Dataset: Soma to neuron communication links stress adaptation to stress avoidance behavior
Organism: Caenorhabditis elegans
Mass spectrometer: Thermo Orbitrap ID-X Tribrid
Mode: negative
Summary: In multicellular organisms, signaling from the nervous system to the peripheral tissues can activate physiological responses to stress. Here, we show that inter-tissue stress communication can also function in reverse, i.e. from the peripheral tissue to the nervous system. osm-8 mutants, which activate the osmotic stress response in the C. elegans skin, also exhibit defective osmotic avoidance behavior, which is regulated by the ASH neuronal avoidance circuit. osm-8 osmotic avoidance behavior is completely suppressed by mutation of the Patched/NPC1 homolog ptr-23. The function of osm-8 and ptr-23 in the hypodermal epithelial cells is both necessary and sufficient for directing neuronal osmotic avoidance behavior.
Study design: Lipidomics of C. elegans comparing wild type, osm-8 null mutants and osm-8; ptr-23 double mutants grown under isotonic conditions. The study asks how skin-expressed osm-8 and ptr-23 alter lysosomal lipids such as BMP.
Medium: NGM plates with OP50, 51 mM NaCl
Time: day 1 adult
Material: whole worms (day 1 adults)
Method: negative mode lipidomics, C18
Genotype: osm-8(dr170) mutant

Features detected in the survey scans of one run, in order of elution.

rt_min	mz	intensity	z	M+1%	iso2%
19.11	1495.9637	8.3e4	1	61	30
19.11	421.2438	5.0e4	-	-	-
19.11	469.0287	5.0e4	-	-	-
19.11	271.9402	4.9e4	-	-	-
19.11	1020.7982	4.9e4	-	-	-
19.11	323.1861	4.3e4	-	-	-
19.11	316.9786	4.2e4	-	-	-
19.13	820.6636	1.3e5	-	-	-
19.13	800.6758	1.2e5	-	-	-
19.13	367.0382	4.6e4	-	-	-
19.16	838.6217	1.5e5	-	-	-
19.18	964.7721	2.3e5	1	65	-
19.18	305.1239	3.8e4	-	-	-
19.21	760.4856	1.1e5	2	134	-
19.21	940.7717	7.4e4	-	-	-
19.23	992.7670	5.0e4	1	93	-
19.26	350.0094	3.6e4	-	-	-
19.28	1008.7982	2.0e5	1	61	-
19.28	313.0782	1.1e5	-	-	-
19.28	954.7509	8.0e4	1	62	-
19.28	1042.7828	5.6e4	-	-	-
19.31	773.4929	1.5e5	2	90	-
19.31	990.7876	7.2e4	-	-	-
19.31	545.2597	3.7e4	-	-	-
19.36	728.6319	2.3e5	-	-	-
19.36	783.6343	5.3e4	-	-	-
19.36	547.3118	4.4e4	-	-	-
19.39	1006.7822	1.4e5	1	72	-
19.41	289.0342	4.0e4	-	-	-
19.44	349.1863	4.9e4	-	-	-
19.44	255.0484	4.1e4	-	-	-
19.44	437.2024	3.9e4	-	-	-
19.44	445.2802	3.6e4	-	-	-
19.44	591.3017	3.6e4	-	-	-
19.44	283.2735	3.6e4	-	-	-
19.44	385.2955	3.5e4	-	-	-
19.46	978.7874	1.3e5	1	62	-
19.46	493.4984	1.1e5	-	-	-
19.46	515.2857	5.2e4	-	-	-
19.46	1497.9775	5.1e4	-	-	-
19.46	545.2963	4.4e4	-	-	-
19.46	353.1601	4.1e4	-	-	-
19.46	501.2334	4.0e4	-	-	-
19.49	952.7719	1.6e5	1	72	-
19.49	355.2485	3.5e4	-	-	-
19.49	340.2933	3.5e4	-	-	-
19.51	980.7667	1.3e5	1	84	-
19.51	842.6627	8.2e4	-	-	-
19.51	764.6584	4.1e4	-	-	-
19.51	290.1323	4.1e4	-	-	-
19.51	1010.8052	4.1e4	-	-	-
19.51	441.2489	3.8e4	-	-	-
19.51	411.3110	3.4e4	-	-	-
19.54	1498.9821	5.9e4	-	-	-
19.54	491.2857	4.1e4	-	-	-
19.54	507.2803	3.5e4	-	-	-
19.56	313.0781	8.3e4	-	-	-
19.56	761.4929	7.0e4	2	114	-
19.56	469.2809	3.5e4	-	-	-
19.62	1048.7915	1.2e5	-	-	-
19.64	774.5011	9.3e4	2	109	-
19.64	498.2187	3.9e4	-	-	-
19.67	1022.8136	2.2e5	1	54	-
19.67	341.1232	4.2e4	-	-	-
19.69	968.7670	1.5e5	1	64	-
19.69	583.5122	1.2e5	-	-	-
19.69	561.2910	3.7e4	-	-	-
19.69	305.1239	3.5e4	-	-	-
19.72	856.6785	1.6e5	1	54	-
19.72	325.3110	4.8e4	-	-	-
19.72	1032.7985	4.1e4	-	-	-
19.74	992.8031	2.1e5	1	66	-
19.74	775.5056	5.4e4	-	-	-
19.74	447.2699	4.9e4	-	-	-
19.74	301.0926	4.1e4	-	-	-
19.74	494.5017	3.6e4	-	-	-
19.74	261.1704	3.4e4	-	-	-
19.77	1020.7981	1.1e5	1	60	-
19.77	325.1841	3.8e4	-	-	-
19.79	826.4252	2.1e5	-	-	-
19.79	1014.7878	2.0e5	1	68	-
19.79	766.6918	6.9e4	-	-	-
19.79	285.0354	5.8e4	-	-	-
19.79	295.1184	3.9e4	-	-	-
19.79	510.2185	3.9e4	-	-	-
19.82	768.7076	7.5e4	-	-	-
19.84	870.6938	8.8e4	-	-	-
19.84	996.8259	6.2e4	-	-	-
19.84	473.2005	4.5e4	-	-	-
19.84	411.2019	3.7e4	-	-	-
19.89	1052.8240	8.0e4	-	-	-
19.92	299.2588	6.0e4	-	-	-
19.95	980.8030	1.9e5	1	76	-
19.95	738.6973	1.8e5	-	-	-
19.95	1036.8283	7.4e4	-	-	-
19.95	998.8054	6.4e4	-	-	-
19.95	366.2702	5.4e4	-	-	-
19.95	391.2332	3.9e4	-	-	-
19.97	283.2536	5.1e4	-	-	-
19.97	323.1497	4.0e4	-	-	-
20.00	1034.8135	5.7e4	1	74	-
20.00	1054.8395	5.3e4	-	-	-
20.00	467.2861	4.7e4	-	-	-
20.00	257.2119	3.8e4	-	-	-
20.05	792.6895	4.6e4	-	-	-
20.05	399.9791	3.6e4	-	-	-
20.07	365.2668	2.0e5	-	-	-
20.07	466.3102	1.2e5	-	-	-
20.07	777.5907	5.5e4	1	61	-
20.07	311.1684	4.5e4	-	-	-
20.07	341.2693	4.3e4	-	-	-
20.07	527.3223	3.7e4	-	-	-
20.07	353.3421	3.5e4	-	-	-
20.10	1016.8034	9.5e4	-	-	-
20.10	657.5310	7.4e4	-	-	-
20.10	966.7879	6.1e4	1	75	-
20.10	427.2332	3.7e4	-	-	-
20.12	283.2551	7.8e4	-	-	-
20.12	359.2435	3.5e4	-	-	-
20.15	507.5141	2.2e5	1	35	-
20.15	521.5297	1.1e5	1	34	-
20.15	389.2910	1.0e5	-	-	-
20.15	399.3294	5.8e4	-	-	-
20.15	265.1478	5.5e4	-	-	-
20.17	1038.8423	8.3e4	1	40	-
20.17	1022.8492	4.2e4	-	-	-
20.17	595.5415	3.8e4	-	-	-
20.20	968.8029	1.5e5	1	50	-
20.20	701.5933	7.8e4	-	-	-
20.22	1018.8190	9.6e4	1	51	-
20.25	285.2710	1.5e5	-	-	-
20.25	752.7129	1.1e5	-	-	-
20.25	270.2517	5.2e4	-	-	-
20.25	349.1863	3.8e4	-	-	-
20.25	585.5280	3.7e4	-	-	-
20.25	455.2281	3.6e4	-	-	-
20.25	258.1426	3.6e4	-	-	-
20.30	1006.8183	1.3e5	1	84	-
20.30	1036.8295	1.1e5	1	63	-
20.30	391.2882	8.1e4	-	-	-
20.30	270.2153	4.6e4	-	-	-
20.35	457.2075	3.5e4	-	-	-
20.38	468.2811	7.7e4	-	-	-
20.38	387.9555	3.9e4	-	-	-
20.40	955.7803	8.2e4	-	-	-
20.40	283.2743	5.7e4	-	-	-
20.40	429.3036	5.1e4	-	-	-
20.40	702.5963	4.5e4	-	-	-
20.43	1024.8288	9.5e4	1	96	-
20.43	1076.8223	8.0e4	-	-	-
20.43	1020.8335	6.3e4	1	80	-
20.43	418.3250	4.9e4	-	-	-
20.43	315.2174	3.5e4	-	-	-
20.45	369.2826	1.2e5	-	-	-
20.45	964.7232	4.4e4	-	-	-
20.45	403.3062	4.3e4	-	-	-
20.45	323.1861	3.7e4	-	-	-
20.45	255.2411	3.5e4	-	-	-
20.47	391.3054	9.2e4	-	-	-
20.47	385.3139	9.1e4	-	-	-
20.47	391.3145	7.5e4	-	-	-
20.47	283.2549	7.4e4	-	-	-
20.47	473.2174	4.1e4	-	-	-
20.47	255.2239	4.1e4	-	-	-
20.47	464.3306	3.9e4	-	-	-
20.49	417.3216	1.7e5	-	-	-
20.49	1078.8376	1.3e5	-	-	-
20.49	311.2953	1.0e5	-	-	-
20.49	1022.8499	8.6e4	1	79	-
20.49	256.9630	3.7e4	-	-	-
20.52	549.5611	5.9e4	1	52	-
20.52	1039.8487	4.0e4	-	-	-
20.54	325.2745	3.6e4	-	-	-
20.57	1009.8376	1.1e5	-	-	-
20.57	535.5453	7.6e4	-	-	-
20.57	312.2986	3.5e4	-	-	-
20.59	299.2014	8.8e4	-	-	-
20.59	451.3244	7.2e4	-	-	-
20.59	283.2722	7.1e4	-	-	-
20.62	463.3276	1.2e5	-	-	-
20.62	952.7226	6.9e4	1	57	-
20.62	463.3453	5.8e4	-	-	-
20.62	538.3487	5.3e4	-	-	-
20.64	775.6117	2.3e5	1	61	-
20.64	1010.8490	1.2e5	1	65	-
20.64	467.3025	7.1e4	-	-	-
20.64	314.0097	6.9e4	-	-	-
20.66	328.0253	3.8e4	-	-	-
20.69	932.8275	9.8e4	-	-	-
20.69	258.0229	6.2e4	-	-	-
20.69	1052.8610	4.3e4	-	-	-
20.69	577.5923	3.7e4	-	-	-
20.71	983.8111	1.3e5	1	66	27
20.71	255.2238	3.8e4	-	-	-
20.71	940.7206	3.8e4	-	-	-
20.71	613.5589	3.5e4	-	-	-
20.73	537.3463	1.3e5	-	-	-
20.73	777.6142	4.7e4	-	-	-
20.79	283.2552	7.8e4	-	-	-
20.79	946.8422	3.7e4	1	69	-
20.80	299.0806	3.5e4	-	-	-
20.84	937.5370	8.1e4	-	-	-
20.84	996.5786	5.5e4	-	-	-
20.86	916.8322	6.7e4	1	59	-
20.89	263.9397	5.3e4	-	-	-
20.89	255.2238	3.5e4	-	-	-
20.90	287.9834	3.7e4	-	-	-
20.91	960.8576	6.9e4	-	-	-
20.91	961.8623	6.8e4	-	-	-
20.91	930.8481	3.5e4	-	-	-
20.93	1011.8422	7.6e4	1	63	-
20.94	310.2021	2.2e5	-	-	-
20.94	283.2548	6.4e4	-	-	-
20.94	273.9784	3.9e4	-	-	-
20.96	901.7484	6.8e4	1	72	-
21.02	915.7640	8.4e4	1	57	-
21.03	311.2054	5.1e4	-	-	-
21.06	944.8631	3.5e4	1	72	-
21.14	283.2743	6.4e4	-	-	-
21.14	917.7799	3.7e4	-	-	-
21.17	350.0094	1.6e5	-	-	-
21.18	929.7802	7.4e4	1	60	-
21.21	368.2413	5.3e4	-	-	-
21.22	943.7951	9.3e4	1	62	-
21.22	946.7701	4.1e4	1	57	-
21.25	289.0341	8.9e4	-	-	-
21.26	957.8109	4.7e4	-	-	-
21.27	287.9836	4.4e4	-	-	-
21.29	931.7956	4.4e4	-	-	-
21.30	283.2551	6.7e4	-	-	-
21.30	934.7700	3.5e4	1	70	-
21.31	289.0303	1.1e5	-	-	-
21.33	289.9924	1.8e5	-	-	-
21.35	287.9840	4.6e4	-	-	-
21.35	960.7856	4.7e4	1	60	-
21.35	250.1446	4.4e4	-	-	-
21.36	294.1788	7.9e4	-	-	-
21.37	288.0044	5.0e4	-	-	-
21.37	287.0029	3.7e4	-	-	-
21.38	305.9865	6.8e4	-	-	-
21.38	971.8265	4.8e4	1	67	33
21.38	290.0288	4.0e4	-	-	-
21.39	512.2441	4.4e4	-	-	-
21.39	289.9980	1.5e5	-	-	-
21.39	432.9530	8.8e4	-	-	-
21.39	974.8010	6.8e4	1	69	20
21.39	484.2127	3.9e4	-	-	-
21.39	290.0343	3.9e4	-	-	-
21.40	1018.6568	1.5e5	1	52	21
21.40	283.2740	4.9e4	-	-	-
21.41	286.0359	6.4e4	-	-	-
21.46	288.0024	5.1e4	-	-	-
21.49	341.1452	4.6e4	-	-	-
21.51	988.8165	5.7e4	1	75	-
21.52	255.2403	4.0e4	-	-	-
21.54	1002.8326	3.6e4	1	78	31
21.55	287.9840	4.5e4	-	-	-
21.55	255.2238	3.7e4	-	-	-
21.56	1046.6878	7.3e4	1	67	23
21.56	283.2557	4.8e4	-	-	-
21.56	1195.0133	4.1e4	-	-	-
21.57	341.9655	1.2e5	-	-	-
21.57	265.9466	8.1e4	-	-	-
21.57	474.9635	5.7e4	-	-	-
21.57	283.2760	5.3e4	-	-	-
21.58	263.9495	2.3e5	-	-	-
21.58	976.8164	5.4e4	1	77	-
21.58	288.0046	4.4e4	-	-	-
21.59	1194.0101	4.7e4	-	-	-
21.59	291.9681	4.0e4	-	-	-
21.60	990.8324	6.6e4	1	61	-
21.61	292.0248	6.5e4	-	-	-
21.61	283.2539	6.2e4	-	-	-
21.62	301.9732	4.4e4	-	-	-
21.62	256.9629	4.3e4	-	-	-
21.65	775.6118	4.0e4	-	-	-
21.67	372.9713	7.4e4	-	-	-
21.67	314.0096	3.6e4	-	-	-
21.70	1223.0452	9.4e4	-	-	-
21.72	1222.0417	1.1e5	-	-	-
21.73	1224.0483	4.3e4	1	39	-
21.77	1018.8635	4.3e4	1	61	-
21.79	283.2553	6.2e4	-	-	-
21.82	346.2594	1.9e5	-	-	-
21.82	325.1841	6.4e4	-	-	-
21.82	468.2811	4.0e4	1	36	-
21.82	278.1840	3.9e4	-	-	-
21.85	275.1650	5.0e4	-	-	-
21.85	352.2125	4.4e4	-	-	-
21.85	508.3568	4.2e4	-	-	-
21.86	292.1916	1.1e5	-	-	-
21.86	1250.0729	1.1e5	1	86	40
21.86	283.2541	6.5e4	-	-	-
21.86	473.2176	5.4e4	-	-	-
21.86	287.9837	4.2e4	-	-	-
21.86	255.2246	3.9e4	-	-	-
21.90	283.2742	6.5e4	-	-	-
21.90	385.3139	6.7e4	-	-	-
21.93	257.9470	4.2e4	-	-	-
21.98	287.9857	3.5e4	-	-	-
22.01	283.2551	5.6e4	-	-	-
22.01	314.9877	3.7e4	-	-	-
22.02	287.9843	3.8e4	-	-	-
22.05	255.2415	3.8e4	-	-	-
22.06	1278.1040	3.8e4	1	104	-
22.07	311.1684	7.0e4	-	-	-
22.11	283.2546	7.1e4	-	-	-
22.12	257.2397	7.3e4	-	-	-
22.17	339.1994	3.8e4	-	-	-
22.18	265.1478	6.5e4	1	16	-
22.22	297.9890	6.4e4	-	-	-
22.46	283.2723	7.0e4	-	-	-
22.46	255.2397	4.9e4	-	-	-
22.48	287.9833	3.6e4	-	-	-
22.49	347.2628	4.8e4	-	-	-
22.55	277.1806	1.7e5	-	-	-
22.60	255.2239	3.5e4	-	-	-
22.61	283.2541	5.4e4	-	-	-
22.62	301.2170	6.7e4	-	-	-
22.63	291.9682	3.9e4	-	-	-
22.66	283.2759	5.6e4	-	-	-
22.67	255.1535	4.2e4	-	-	-
22.68	299.2014	9.8e4	-	-	-
22.68	255.2415	3.6e4	-	-	-
22.73	283.2544	5.5e4	-	-	-
22.78	418.3251	5.8e4	-	-	-
22.85	507.3537	1.3e5	-	-	-
22.87	283.2558	6.3e4	-	-	-
22.87	399.3294	4.8e4	-	-	-
22.93	283.2549	5.6e4	-	-	-
22.93	283.2766	4.4e4	-	-	-
23.04	283.2545	5.6e4	-	-	-
23.08	283.2542	5.5e4	-	-	-
23.10	283.2603	1.5e5	-	-	-
23.14	255.2401	3.9e4	-	-	-
23.16	283.2559	5.6e4	-	-	-
23.18	417.3401	4.1e4	-	-	-
23.24	283.2558	5.1e4	-	-	-
23.34	283.2737	6.1e4	-	-	-
23.35	585.5279	3.6e4	-	-	-
23.40	255.2407	3.8e4	-	-	-
23.43	451.3244	1.2e5	-	-	-
23.43	283.2604	1.3e5	-	-	-
23.49	255.2403	4.1e4	-	-	-
23.51	283.2739	5.2e4	-	-	-
23.53	283.2720	6.6e4	-	-	-
23.61	463.3454	7.8e4	-	-	-
23.62	283.2557	6.0e4	-	-	-
23.69	283.2604	1.5e5	-	-	-
23.77	283.2558	5.9e4	-	-	-
23.80	283.2540	5.4e4	-	-	-
23.81	283.2729	4.8e4	-	-	-
23.86	283.2741	5.1e4	-	-	-
23.92	265.0480	1.7e5	-	-	-
24.11	613.5590	5.1e4	-	-	-
24.12	435.3142	4.1e4	-	-	-
24.22	283.2557	5.2e4	-	-	-
24.29	283.2739	4.3e4	-	-	-
24.33	283.2546	4.8e4	-	-	-
24.33	283.2537	4.5e4	-	-	-
24.39	283.2603	1.5e5	-	-	-
24.39	283.2734	4.6e4	-	-	-
24.41	293.0501	3.6e4	-	-	-
24.49	283.2557	5.4e4	-	-	-
24.70	283.2737	5.8e4	-	-	-
24.70	283.2546	4.9e4	-	-	-
24.70	255.2404	3.6e4	-	-	-
24.75	283.2558	4.4e4	-	-	-
24.86	283.2739	4.0e4	-	-	-
24.98	283.2742	4.1e4	-	-	-
25.00	283.2549	4.2e4	-	-	-
25.04	283.2739	4.2e4	-	-	-
25.06	283.2550	4.9e4	-	-	-
25.12	387.9554	5.6e4	-	-	-
25.13	283.2742	4.1e4	-	-	-
25.22	283.2547	4.7e4	-	-	-
25.24	283.2745	3.8e4	-	-	-
25.26	368.0416	3.7e4	-	-	-
25.32	683.1003	8.0e4	-	-	-
25.33	419.2385	7.0e4	-	-	-
25.35	283.2737	4.2e4	-	-	-
25.36	283.2720	4.2e4	-	-	-
25.40	283.2742	3.8e4	-	-	-
25.43	285.0354	1.6e5	-	-	-
25.43	392.9746	6.0e4	-	-	-
25.44	556.9808	4.6e4	-	-	-
25.44	529.2732	4.4e4	1	30	-
25.44	370.0127	4.4e4	-	-	-
25.47	283.2743	4.2e4	-	-	-
25.47	367.0112	3.6e4	-	-	-
25.49	282.9754	3.5e4	-	-	-
25.52	452.3278	3.6e4	-	-	-
25.61	452.0158	5.5e4	-	-	-
25.61	424.9968	3.7e4	-	-	-
25.67	367.0382	2.1e5	-	-	-
25.73	337.2358	1.7e5	-	-	-
25.76	283.2558	5.7e4	-	-	-
25.77	338.2391	4.0e4	-	-	-
25.78	366.2702	7.5e4	-	-	-
25.80	283.2741	3.5e4	-	-	-
